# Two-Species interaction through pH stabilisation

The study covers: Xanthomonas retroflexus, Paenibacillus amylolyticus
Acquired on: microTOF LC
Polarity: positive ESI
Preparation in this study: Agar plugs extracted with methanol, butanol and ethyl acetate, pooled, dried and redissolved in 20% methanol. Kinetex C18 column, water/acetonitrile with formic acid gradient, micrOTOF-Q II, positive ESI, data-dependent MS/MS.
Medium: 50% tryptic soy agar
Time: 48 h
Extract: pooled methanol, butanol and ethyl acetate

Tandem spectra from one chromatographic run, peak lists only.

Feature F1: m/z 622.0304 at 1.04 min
strong (>30%): 622.0288
medium (5-30%): 477.9884 540.0066 558.0139
weak (<5%): 287.9575 289.9489 331.9655 351.9672 393.9746 413.9839 415.9752 455.9903 475.9937 541.0059

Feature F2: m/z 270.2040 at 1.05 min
strong (>30%): 183.1647 211.1583
medium (5-30%): 98.0823 110.0855 113.1295 138.1484 141.1201 166.1428 184.1657 212.1593 270.2012
weak (<5%): 253.1842

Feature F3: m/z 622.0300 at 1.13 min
strong (>30%): 622.0308
medium (5-30%): 477.9928 540.0096 558.0204
weak (<5%): 126.0110 289.9516 290.9410 331.9609 351.9707 393.9769 413.9812 415.9737 455.9921 475.9942

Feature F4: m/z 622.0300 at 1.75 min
strong (>30%): 622.0285
medium (5-30%): 477.9884 540.0083
weak (<5%): 289.9529 331.9622 351.9676 393.9770 413.9821 415.9774 455.9910 457.9849 475.9947 541.0121 558.0143

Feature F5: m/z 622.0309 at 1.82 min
strong (>30%): 622.0284
medium (5-30%): 455.9925 477.9915 540.0057
weak (<5%): 245.9450 289.9510 331.9637 393.9782 413.9792 415.9747 475.9939 478.9878 541.0128 558.0193

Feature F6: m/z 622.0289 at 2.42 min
strong (>30%): 622.0314
medium (5-30%): 393.9762 455.9955 477.9883 540.0098 558.0214
weak (<5%): 171.0914 269.9533 289.9535 331.9622 413.9843 415.9771 476.0002 541.0038

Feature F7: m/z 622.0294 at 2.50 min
strong (>30%): 622.0305
medium (5-30%): 393.9773 477.9935 540.0091 558.0172
weak (<5%): 269.9506 287.9539 289.9561 311.9619 331.9593 351.9641 415.9760 455.9922 475.9928

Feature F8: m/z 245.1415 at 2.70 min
strong (>30%): 120.1020 154.0917
medium (5-30%): 98.0821 103.0760 112.0491 121.1043 137.0892 153.0854 155.0942 172.1299 217.1472 245.1440

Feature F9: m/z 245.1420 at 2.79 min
strong (>30%): 120.1028 154.0918
medium (5-30%): 98.0808 103.0762 121.1044 137.0919 153.0844 155.0951 172.1288 217.1477 245.1406
weak (<5%): 148.0952 170.1074 200.1195

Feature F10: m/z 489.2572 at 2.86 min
strong (>30%): 245.1404
medium (5-30%): 120.1022 154.0944 183.1662 211.1569 217.1481 233.1411 246.1427
weak (<5%): 279.1470

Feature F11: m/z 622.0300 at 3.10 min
strong (>30%): 622.0310
medium (5-30%): 331.9617 477.9895 540.0081 558.0134
weak (<5%): 245.9485 269.9539 289.9503 351.9680 393.9772 413.9827 415.9790 455.9960 475.9978

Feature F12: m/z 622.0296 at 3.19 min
strong (>30%): 622.0307
medium (5-30%): 393.9764 455.9914 477.9885 540.0078
weak (<5%): 245.9494 289.9594 331.9629 351.9725 413.9767 415.9778 475.9978 541.0113 558.0197

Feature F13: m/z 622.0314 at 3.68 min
strong (>30%): 622.0308
medium (5-30%): 477.9914 540.0066 558.0164
weak (<5%): 289.9544 331.9650 351.9690 353.9637 393.9754 413.9763 415.9779 455.9908 475.9938 541.0085

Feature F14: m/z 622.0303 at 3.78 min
strong (>30%): 622.0298
medium (5-30%): 475.9916 477.9902 540.0074 558.0172
weak (<5%): 269.9496 289.9525 290.9374 331.9639 351.9679 393.9759 413.9842 415.9762 455.9887

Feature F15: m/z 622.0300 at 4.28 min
strong (>30%): 622.0302
medium (5-30%): 393.9780 477.9894 540.0054 558.0160
weak (<5%): 287.9545 289.9518 331.9619 351.9670 413.9763 415.9756 455.9951 475.9950 541.0023

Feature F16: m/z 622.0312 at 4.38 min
strong (>30%): 622.0292
medium (5-30%): 477.9904 540.0066 558.0192
weak (<5%): 289.9573 290.9383 331.9609 351.9706 393.9759 413.9757 415.9721 455.9883 475.9964 541.0065

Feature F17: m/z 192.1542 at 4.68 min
strong (>30%): 91.0771 119.0707
medium (5-30%): 92.0804 109.0869 118.0869 120.0730 192.1570

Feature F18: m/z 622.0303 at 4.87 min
strong (>30%): 622.0303
medium (5-30%): 393.9770 540.0096 558.0148
weak (<5%): 267.9516 289.9529 331.9623 351.9668 413.9805 415.9767 455.9886 475.9984 477.9902 541.0063

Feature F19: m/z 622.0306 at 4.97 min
strong (>30%): 622.0297
medium (5-30%): 477.9885 540.0069 558.0143
weak (<5%): 267.9539 287.9561 289.9514 331.9618 351.9718 393.9772 413.9792 415.9754 455.9913 475.9932

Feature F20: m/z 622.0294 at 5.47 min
strong (>30%): 622.0298
medium (5-30%): 477.9890 540.0078
weak (<5%): 274.9451 329.9674 331.9604 351.9718 393.9768 413.9834 415.9806 455.9891 475.9962 541.0098 558.0159

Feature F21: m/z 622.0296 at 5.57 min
strong (>30%): 622.0297
medium (5-30%): 393.9771 475.9967 477.9914 540.0070 558.0160
weak (<5%): 290.9366 311.9570 331.9637 351.9693 413.9826 415.9761 455.9951 541.0061

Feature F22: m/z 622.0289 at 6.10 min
strong (>30%): 299.2668 622.0295
medium (5-30%): 393.9765 413.9822 477.9888 540.0083
weak (<5%): 155.0289 289.9541 331.9624 415.9795 455.9942 475.9952 541.0044 558.0166

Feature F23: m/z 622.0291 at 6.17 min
strong (>30%): 622.0297
medium (5-30%): 299.2658 393.9768 477.9897 540.0073 558.0164
weak (<5%): 289.9505 331.9608 351.9670 413.9803 415.9774 455.9920 475.9954 541.0009

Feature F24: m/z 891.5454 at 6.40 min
strong (>30%): 299.2676 311.2673
medium (5-30%): 300.2738 312.2713
weak (<5%): 301.2776 419.2196 440.2787 452.2842 462.2688

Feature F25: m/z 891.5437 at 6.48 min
strong (>30%): 299.2679 311.2668 452.2794
medium (5-30%): 216.0768 268.2753 280.2731 300.2715 312.2717 379.2343 391.2308 422.2700 434.2697 440.2817 453.2834

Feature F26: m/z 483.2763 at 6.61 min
strong (>30%): 311.2666
medium (5-30%): 184.0892 219.2247 312.2697
weak (<5%): 99.0057 155.0305 173.0376 237.2341 299.2681 313.2699

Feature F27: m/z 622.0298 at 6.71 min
strong (>30%): 622.0298
medium (5-30%): 393.9744 475.9928 477.9919 540.0056 558.0184
weak (<5%): 186.1167 269.9484 329.9593 331.9598 351.9692 413.9812 415.9750 455.9894

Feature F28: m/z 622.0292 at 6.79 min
strong (>30%): 622.0304
medium (5-30%): 477.9902 540.0075 558.0201
weak (<5%): 269.9573 274.9477 289.9534 331.9644 351.9646 393.9768 413.9788 415.9748 455.9893 475.9968

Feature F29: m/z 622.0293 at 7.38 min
strong (>30%): 622.0298
medium (5-30%): 477.9919 540.0081
weak (<5%): 269.9525 274.9412 289.9507 331.9616 393.9787 413.9838 415.9809 455.9974 475.9973 541.0132 558.0159

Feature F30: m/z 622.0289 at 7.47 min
strong (>30%): 622.0302
medium (5-30%): 393.9772 477.9893 540.0068 558.0141
weak (<5%): 247.9406 287.9537 289.9586 331.9604 351.9743 413.9828 415.9815 455.9918 475.9990

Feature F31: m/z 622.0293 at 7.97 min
strong (>30%): 622.0309
medium (5-30%): 393.9764 477.9934 540.0073 558.0190
weak (<5%): 289.9543 290.9431 331.9649 413.9820 415.9778 455.9902 475.9991 478.9929 541.0107

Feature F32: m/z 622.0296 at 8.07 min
strong (>30%): 622.0297
medium (5-30%): 393.9764 477.9902 540.0051 558.0154
weak (<5%): 287.9581 331.9669 351.2542 415.9784 455.9913 475.9944 479.3671 483.3637 541.0010

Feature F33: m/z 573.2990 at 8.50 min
strong (>30%): 573.3047
medium (5-30%): 139.1048

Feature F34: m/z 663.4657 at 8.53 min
strong (>30%): 521.4582 522.4601
medium (5-30%): 254.2583 268.2742 285.2546 297.2522 523.4735 524.4755
weak (<5%): 223.2205 266.2621

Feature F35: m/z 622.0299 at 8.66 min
strong (>30%): 622.0289
medium (5-30%): 477.9935 540.0090 558.0192
weak (<5%): 267.9525 274.9438 331.9649 391.9785 393.9733 415.9823 455.9863 475.9979 478.9916 541.0038

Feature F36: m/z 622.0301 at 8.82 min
strong (>30%): 622.0292
medium (5-30%): 477.9900 540.0071 558.0187
weak (<5%): 269.9505 289.9533 331.9631 351.9692 393.9770 413.9856 415.9758 455.9890 475.9994 541.0048

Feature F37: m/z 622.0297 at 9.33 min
strong (>30%): 622.0284
medium (5-30%): 393.9762 477.9925 540.0071
weak (<5%): 289.9561 290.9343 331.9611 413.9799 415.9771 455.9889 475.9995 558.0154

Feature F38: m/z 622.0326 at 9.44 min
strong (>30%): 622.0318
medium (5-30%): 455.9887 475.9965 477.9913 540.0107
weak (<5%): 247.9432 287.9558 329.9661 331.9616 393.9726 413.9790 415.9757 541.0006 558.0163

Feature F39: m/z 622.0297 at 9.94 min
strong (>30%): 622.0306
medium (5-30%): 477.9891 540.0089
weak (<5%): 287.9622 289.9459 331.9678 393.9774 413.9816 415.9763 455.9932 475.9998 558.0112

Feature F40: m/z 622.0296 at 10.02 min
strong (>30%): 622.0291
medium (5-30%): 393.9774 455.9920 477.9882 540.0087
weak (<5%): 289.9480 329.9629 415.9784 475.9956 541.0055 558.0151

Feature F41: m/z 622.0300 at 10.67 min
strong (>30%): 622.0300
medium (5-30%): 393.9765 477.9984 540.0074 558.0146
weak (<5%): 269.9477 289.9501 290.9433 331.9585 413.9831 415.9791 455.9914 475.9967

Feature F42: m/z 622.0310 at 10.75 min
strong (>30%): 622.0282
medium (5-30%): 393.9762 477.9854 540.0097 558.0169
weak (<5%): 331.9554 413.9841 415.9742 457.9827 475.9904 541.0049

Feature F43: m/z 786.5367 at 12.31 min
strong (>30%): 124.1070
medium (5-30%): 123.1112 125.1064 439.2061 495.2675 496.2695 551.3275 552.3310 607.3912 608.3928 663.4510
weak (<5%): 440.2122 553.3397 664.4526

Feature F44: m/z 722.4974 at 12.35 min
strong (>30%): 439.2051 495.2652 496.2698 551.3279 552.3271 607.3904 685.4324
medium (5-30%): 383.1427 440.2124 497.2743 553.3279 608.3923 663.4487 664.4567

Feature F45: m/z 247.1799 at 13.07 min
strong (>30%): 124.1078
medium (5-30%): 107.0823 125.1104 148.1054 165.1308
weak (<5%): 149.1060

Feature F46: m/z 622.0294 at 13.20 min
strong (>30%): 622.0302
medium (5-30%): 269.9450 475.9944 478.0014 540.0101 558.0145

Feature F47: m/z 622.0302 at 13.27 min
strong (>30%): 622.0300
medium (5-30%): 477.9911 540.0059 558.0171
weak (<5%): 289.9513 329.9700 331.9642 351.9700 373.9654 393.9770 413.9770 415.9753 455.9900 475.9976

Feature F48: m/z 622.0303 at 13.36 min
strong (>30%): 622.0302
medium (5-30%): 477.9912 540.0065 558.0169
weak (<5%): 269.9501 287.9580 289.9546 311.9550 331.9630 393.9768 413.9762 415.9773 455.9896 475.9930

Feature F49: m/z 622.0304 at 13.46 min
strong (>30%): 622.0284
medium (5-30%): 393.9742 477.9876 540.0061
weak (<5%): 289.9525 311.9575 331.9590 351.9646 413.9776 415.9751 455.9905 475.9948 541.0034 558.0166

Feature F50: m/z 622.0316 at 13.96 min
strong (>30%): 622.0280
medium (5-30%): 477.9891 540.0076 558.0161
weak (<5%): 287.9572 289.9514 331.9610 351.9666 393.9763 413.9829 415.9763 455.9919 475.9937 541.0090
